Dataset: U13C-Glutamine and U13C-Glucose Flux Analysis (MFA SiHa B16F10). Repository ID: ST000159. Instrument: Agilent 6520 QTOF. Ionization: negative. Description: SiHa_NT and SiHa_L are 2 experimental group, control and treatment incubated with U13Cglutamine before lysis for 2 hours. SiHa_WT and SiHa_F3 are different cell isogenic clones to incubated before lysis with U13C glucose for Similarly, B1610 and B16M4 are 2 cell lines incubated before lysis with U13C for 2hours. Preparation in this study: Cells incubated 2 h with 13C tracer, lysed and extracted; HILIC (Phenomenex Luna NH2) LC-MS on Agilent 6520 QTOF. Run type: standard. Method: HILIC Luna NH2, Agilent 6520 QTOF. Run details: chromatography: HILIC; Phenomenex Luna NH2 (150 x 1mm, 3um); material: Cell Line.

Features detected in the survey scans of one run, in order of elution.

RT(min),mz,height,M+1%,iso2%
25.93,407.285,1.9e3,33,-
25.93,207.070,1.4e3,-,-
25.93,613.788,9.6e2,-,-
25.95,330.996,1.4e3,-,-
25.95,866.004,1.2e3,-,-
25.97,318.889,1.0e3,-,-
25.98,295.890,1.2e3,-,-
26.00,595.775,1.3e3,-,-
26.00,672.748,1.1e3,-,-
26.02,473.847,2.2e3,-,-
26.02,276.880,1.4e3,-,-
26.02,257.925,1.2e3,-,-
26.03,513.308,1.5e3,-,-
26.03,428.252,1.1e3,-,-
26.05,491.803,2.4e3,-,-
26.05,594.776,2.4e3,-,-
26.05,508.811,1.3e3,-,-
26.05,498.312,1.3e3,-,-
26.05,487.287,9.9e2,-,-
26.07,196.903,2.1e3,-,-
26.07,331.001,1.5e3,-,-
26.07,458.832,1.1e3,-,-
26.08,432.835,2.2e3,-,-
26.08,256.961,1.2e3,-,-
26.10,968.008,2.1e3,23,-
26.10,536.807,2.0e3,-,-
26.13,535.809,2.5e3,-,-
26.13,407.282,2.0e3,-,-
26.13,533.813,1.4e3,-,-
26.15,457.832,1.3e3,-,-
26.15,145.942,1.1e3,-,-
26.17,253.021,1.8e3,-,-
26.17,193.908,1.2e3,-,-
26.18,612.787,1.7e3,-,-
26.18,330.998,1.6e3,-,-
26.22,1040.042,1.1e3,35,-
26.23,390.962,1.5e3,32,-
26.27,552.806,2.5e3,-,-
26.27,155.947,1.3e3,-,-
26.27,498.309,1.1e3,-,-
26.28,999.918,1.4e3,-,-
26.28,629.747,1.1e3,-,-
26.30,278.930,1.5e3,-,-
26.30,672.741,1.0e3,-,-
26.32,193.055,2.0e3,-,-
26.32,287.914,1.0e3,-,-
26.32,442.863,9.6e2,-,-
26.32,210.930,9.4e2,-,-
26.35,473.841,1.9e3,-,-
26.35,275.881,1.6e3,-,-
26.37,276.883,1.0e3,-,-
26.37,239.916,9.9e2,-,-
26.37,540.351,9.5e2,-,-
26.38,491.803,2.3e3,-,-
26.40,999.932,1.3e3,-,-
26.40,496.282,1.1e3,-,-
26.42,996.020,1.5e3,-,-
26.42,612.792,1.3e3,53,-
26.42,957.971,1.2e3,-,-
26.42,553.807,9.5e2,-,-
26.45,253.024,1.7e3,-,-
26.50,390.966,1.4e3,-,-
26.50,318.888,9.4e2,-,-
26.52,496.278,1.1e3,-,-
26.53,339.124,1.3e3,-,-
26.53,513.308,1.2e3,-,-
26.57,508.818,9.9e2,-,-
26.58,345.014,1.7e3,-,-
26.58,612.784,1.3e3,-,-
26.58,496.288,1.2e3,-,-
26.58,210.932,9.9e2,-,-
26.63,193.056,2.3e3,-,-
26.63,253.021,1.5e3,-,-
26.67,275.885,1.1e3,-,-
26.67,295.895,1.1e3,-,-
26.68,353.863,2.2e3,-,-
26.68,551.786,1.0e3,-,-
26.68,1001.939,9.7e2,-,-
26.70,514.341,1.3e3,-,-
26.70,285.052,1.1e3,-,-
26.73,480.285,1.1e3,-,-
26.75,491.809,1.6e3,-,-
26.77,390.969,1.4e3,-,-
26.77,496.280,1.2e3,-,-
26.77,513.312,1.1e3,-,-
26.80,492.805,1.4e3,-,-
26.80,536.816,1.1e3,-,-
26.82,1001.924,2.4e3,-,-
26.82,1016.001,2.1e3,-,-
26.82,354.859,1.9e3,-,-
26.82,1033.989,1.7e3,-,-
26.82,491.801,1.5e3,-,-
26.83,807.001,2.1e3,-,-
26.83,866.017,1.9e3,-,-
26.83,594.785,1.5e3,49,-
26.83,331.003,1.4e3,-,-
26.85,514.332,1.1e3,-,-
26.85,295.890,1.1e3,-,-
26.87,253.024,1.8e3,-,-
26.87,442.870,1.2e3,-,-
26.88,514.338,1.2e3,-,-
26.90,285.047,1.1e3,-,-
26.90,247.041,1.1e3,-,-
26.90,233.061,9.3e2,-,-
26.92,173.958,2.2e3,-,-
26.92,431.839,1.9e3,-,-
26.92,533.814,1.4e3,-,-
26.92,155.948,1.1e3,-,-
26.93,476.846,2.4e3,-,-
26.95,407.285,1.8e3,-,-
26.95,330.996,1.1e3,-,-
26.97,473.849,2.3e3,-,-
26.97,196.905,2.0e3,-,-
26.97,552.816,1.8e3,-,-
26.97,207.071,1.8e3,-,-
26.97,612.787,1.4e3,-,-
26.97,480.285,1.0e3,-,-
27.00,366.884,2.0e3,-,-
27.00,287.912,1.8e3,-,-
27.00,339.123,1.5e3,-,-
27.00,415.871,1.2e3,-,-
27.00,256.964,1.2e3,-,-
27.00,498.306,1.0e3,-,-
27.02,472.297,1.7e3,-,-
27.02,258.078,9.8e2,-,-
27.02,155.947,9.7e2,-,-
27.03,552.809,1.9e3,-,-
27.03,442.863,1.2e3,-,-
27.03,491.796,9.9e2,-,-
27.07,290.059,1.6e3,-,-
27.07,594.784,1.4e3,46,-
27.08,235.182,2.0e3,-,-
27.08,176.044,1.1e3,-,-
27.08,235.922,9.9e2,-,-
27.10,327.029,2.1e3,-,-
27.10,366.891,1.7e3,-,-
27.10,496.280,1.1e3,-,-
27.12,214.917,2.3e3,-,-
27.12,337.061,1.3e3,-,-
27.12,498.317,1.2e3,-,-
27.12,351.027,1.0e3,-,-
27.15,253.021,1.5e3,-,-
27.17,426.999,1.6e3,-,-
27.17,353.854,1.2e3,-,-
27.17,533.808,1.1e3,-,-
27.17,509.129,1.1e3,-,-
27.18,193.054,2.1e3,-,-
27.18,408.991,1.7e3,32,-
27.20,465.124,1.7e3,-,-
27.20,514.334,1.4e3,-,-
27.22,407.282,2.1e3,-,-
27.22,472.296,2.0e3,-,-
27.22,498.310,1.2e3,-,-
27.22,415.875,1.1e3,-,-
27.23,339.122,1.2e3,-,-
27.23,176.047,1.0e3,-,-
27.23,454.272,9.9e2,-,-
27.25,968.004,2.0e3,-,-
27.25,312.905,1.8e3,-,-
27.25,311.903,1.6e3,-,-
27.27,473.845,2.1e3,-,-
27.27,578.818,1.5e3,58,43
27.28,430.841,1.4e3,-,-
27.28,345.009,1.3e3,-,-
27.28,457.834,1.1e3,-,-
27.30,999.925,1.4e3,-,-
27.30,128.036,1.3e3,-,-
27.32,434.971,1.2e3,-,-
27.33,196.904,1.9e3,-,-
27.33,239.061,1.7e3,-,-
27.33,257.926,1.6e3,-,-
27.33,297.155,1.3e3,-,-
27.35,957.984,1.2e3,-,-
27.37,312.991,1.6e3,-,-
27.37,372.870,9.7e2,-,-
27.40,331.105,2.4e3,-,-
27.40,518.852,2.2e3,33,-
27.40,368.981,1.3e3,-,-
27.40,263.008,9.3e2,-,-
27.42,366.892,1.2e3,-,-
27.43,476.840,1.8e3,-,-
27.45,440.874,2.5e3,37,37
27.45,996.011,1.7e3,-,-
27.45,380.907,1.5e3,-,-
27.45,513.304,1.4e3,-,-
27.47,441.125,2.3e3,-,-
27.47,193.057,1.7e3,-,-
27.47,259.921,1.6e3,-,-
27.47,318.889,1.6e3,-,-
27.48,500.844,1.1e3,53,-
27.50,209.935,1.1e3,-,-
27.52,517.854,1.0e3,-,-
27.55,249.040,1.4e3,-,-
27.57,465.124,2.2e3,36,-
27.57,494.966,2.0e3,-,-
27.57,644.954,1.5e3,-,-
27.57,323.185,1.1e3,-,-
27.58,339.187,2.3e3,-,-
27.58,325.028,2.0e3,-,-
27.58,368.978,1.5e3,-,-
27.58,180.993,1.1e3,-,-
27.60,544.966,1.9e3,-,-
27.60,263.004,1.1e3,-,-
27.60,543.096,1.1e3,-,-
27.60,249.036,1.1e3,-,-
27.63,321.208,1.4e3,-,-
27.63,356.996,1.4e3,-,-
27.63,257.929,1.3e3,-,-
27.63,287.914,1.2e3,-,-
27.65,706.003,9.3e2,-,-
27.67,279.167,2.3e3,-,-
27.67,351.214,9.8e2,-,-
27.67,1040.052,9.4e2,-,-
27.68,513.312,1.4e3,-,-
27.70,543.106,1.4e3,37,51
27.70,293.894,1.3e3,-,-
27.73,968.016,1.8e3,16,-
27.73,434.973,1.1e3,-,-
27.75,439.876,1.0e3,-,-
27.77,483.292,1.7e3,-,-
27.77,349.205,1.1e3,-,-
27.77,253.021,1.1e3,-,-
27.78,487.082,1.6e3,34,-
27.78,414.878,1.3e3,-,-
27.80,352.860,1.7e3,-,-
27.80,249.039,1.5e3,-,-
27.80,445.132,1.2e3,-,-
27.80,341.178,1.1e3,-,-
27.82,323.190,1.6e3,-,-
27.82,1001.918,1.3e3,-,-
27.82,367.236,1.3e3,-,-
27.83,996.017,1.5e3,-,-
27.83,397.226,1.3e3,-,-
27.85,381.239,1.6e3,-,-
27.87,337.204,2.1e3,-,-
27.87,381.232,1.3e3,-,-
27.87,499.303,1.0e3,-,-
27.87,456.840,1.0e3,-,-
27.88,844.951,2.4e3,-,-
27.88,294.185,2.1e3,-,-
27.88,251.133,1.8e3,-,-
27.90,519.100,1.6e3,-,-
27.90,193.057,1.6e3,-,-
27.92,326.189,1.3e3,-,-
27.93,239.062,1.8e3,-,-
27.93,1001.936,1.5e3,-,-
27.93,136.940,1.0e3,-,-
27.95,288.912,1.6e3,29,-
27.97,425.265,1.0e3,-,-
27.97,397.873,1.0e3,-,-
27.97,467.152,9.5e2,-,-
27.98,326.192,1.3e3,-,-
27.98,128.037,9.5e2,-,-
28.00,321.212,2.4e3,-,-
28.00,518.096,1.8e3,-,-
28.00,744.961,1.7e3,-,-
28.00,345.101,9.9e2,-,-
28.02,233.924,1.5e3,-,-
28.02,498.321,1.3e3,-,-
28.02,514.341,1.2e3,-,-
28.02,357.001,9.3e2,-,-
28.03,439.272,1.1e3,-,-
28.03,511.296,9.6e2,-,-
28.05,472.301,1.7e3,-,-
28.07,340.199,1.1e3,-,-
28.07,496.282,1.0e3,-,-
28.07,335.066,1.0e3,-,-
28.07,266.299,9.7e2,-,-
28.08,481.300,1.1e3,-,-
28.08,595.969,9.4e2,-,-
28.10,310.904,1.7e3,33,-
28.10,298.162,1.1e3,-,-
28.13,450.984,9.9e2,-,-
28.13,382.167,9.6e2,-,-
28.15,258.925,2.5e3,-,-
28.15,233.927,1.3e3,-,-
28.18,193.057,1.8e3,-,-
28.18,299.203,1.4e3,-,-
28.20,383.227,1.5e3,-,-
28.20,370.871,1.4e3,29,-
28.20,498.315,1.3e3,-,-
28.20,298.158,1.2e3,-,-
28.20,481.161,1.1e3,-,-
28.20,555.207,1.1e3,-,-
28.22,479.177,1.3e3,-,-
28.22,514.333,1.2e3,-,-
28.25,445.981,1.9e3,-,-
28.25,136.938,1.1e3,-,-
28.27,519.098,1.5e3,-,-
28.27,176.047,1.3e3,-,-
28.27,540.349,1.0e3,-,-
28.27,352.859,9.9e2,-,-
28.28,469.281,1.1e3,-,-
28.28,454.270,1.0e3,-,-
28.30,968.015,2.3e3,-,-
28.30,275.171,1.6e3,-,-
28.30,630.964,1.5e3,-,-
28.30,532.931,1.0e3,-,-
28.32,269.216,2.2e3,-,-
28.32,294.985,1.7e3,-,-
28.32,485.278,1.3e3,-,-
28.32,499.159,1.1e3,-,-
28.32,1040.051,1.0e3,-,-
28.32,244.989,9.8e2,-,-
28.32,695.968,9.4e2,-,-
28.33,367.236,2.0e3,-,-
28.33,335.198,1.2e3,-,-
28.35,286.915,2.3e3,-,-
28.35,595.972,1.2e3,-,-
28.35,369.980,1.1e3,-,-
28.35,937.950,9.8e2,-,-
28.37,441.261,1.8e3,-,-
28.37,411.237,1.2e3,-,-
28.37,645.968,9.4e2,-,-
28.38,583.333,1.8e3,-,-
28.38,168.989,1.5e3,-,-
28.38,504.233,1.4e3,-,-
28.38,325.031,1.3e3,-,-
28.38,287.223,1.3e3,-,-
28.38,199.173,1.1e3,-,-
28.40,518.098,1.6e3,-,-
28.40,213.187,1.2e3,-,-
28.42,397.229,2.4e3,-,-
28.42,326.192,1.9e3,-,-
28.42,595.976,1.1e3,-,-
28.42,365.209,9.9e2,-,-
28.42,555.206,9.7e2,-,-
28.43,513.310,1.8e3,-,-
28.43,1001.926,1.8e3,-,-
28.43,441.255,1.7e3,-,-
28.43,575.276,1.4e3,51,-
28.43,244.987,1.3e3,-,-
28.43,310.180,1.0e3,-,-
28.43,540.349,9.3e2,-,-
28.45,580.971,2.4e3,-,-
28.45,218.988,1.2e3,-,-
28.47,312.175,1.5e3,-,-
28.50,555.219,1.0e3,-,-
28.52,118.994,1.4e3,-,-
28.52,392.986,1.2e3,-,-
28.52,472.982,9.5e2,-,-
28.55,499.317,1.4e3,-,-
28.55,996.042,1.3e3,-,-
28.55,310.186,1.2e3,-,-
28.55,474.855,9.4e2,-,-
28.57,251.134,2.2e3,-,-
28.57,806.996,1.0e3,-,-
28.57,308.194,9.6e2,-,-
28.58,154.952,2.3e3,-,-
28.58,472.309,1.7e3,-,-
28.58,1001.951,1.3e3,-,-
28.58,465.311,1.2e3,-,-
28.58,231.993,9.8e2,-,-
28.58,338.218,9.5e2,-,-
28.60,396.879,1.1e3,-,-
28.60,239.069,9.5e2,-,-
28.62,780.960,1.6e3,-,-
28.62,244.990,1.6e3,-,-
28.65,326.192,2.0e3,-,-
28.65,513.314,2.0e3,-,-
28.65,987.964,1.8e3,-,-
28.65,298.161,1.4e3,-,-
28.65,745.966,1.2e3,-,-
28.65,454.270,1.1e3,-,-
28.67,469.282,1.5e3,-,-
28.67,1001.932,1.2e3,-,-
28.67,680.964,1.2e3,-,-
28.67,289.063,1.1e3,-,-
28.67,345.093,1.0e3,-,-
28.67,382.240,1.0e3,-,-
28.68,342.983,1.7e3,-,-
28.68,183.012,1.0e3,-,-
28.70,455.264,1.1e3,-,-
28.70,288.911,9.4e2,-,-
28.72,325.032,1.4e3,-,-
28.72,514.337,1.3e3,-,-
28.72,590.978,1.0e3,-,-
28.72,453.272,9.7e2,-,-
28.73,637.210,2.4e3,-,-
28.73,251.132,2.4e3,-,-
28.73,850.954,1.8e3,-,-
28.73,422.977,1.1e3,-,-
28.73,485.138,1.1e3,-,-
28.75,341.185,1.6e3,-,-
28.75,338.207,9.5e2,-,-
28.77,207.071,2.2e3,-,-
28.77,118.994,1.3e3,-,-
28.77,469.132,1.2e3,-,-
28.77,345.988,1.1e3,-,-
28.78,600.245,1.5e3,-,-
28.78,638.215,1.1e3,-,-
28.78,313.171,9.9e2,-,-
28.80,341.190,1.6e3,-,-
28.80,372.985,9.8e2,-,-
28.82,327.185,1.2e3,-,-
28.82,417.215,9.6e2,-,-
28.83,244.986,2.5e3,-,-
28.83,349.209,2.0e3,-,-
28.83,990.953,1.8e3,-,-
28.83,472.301,1.5e3,-,-
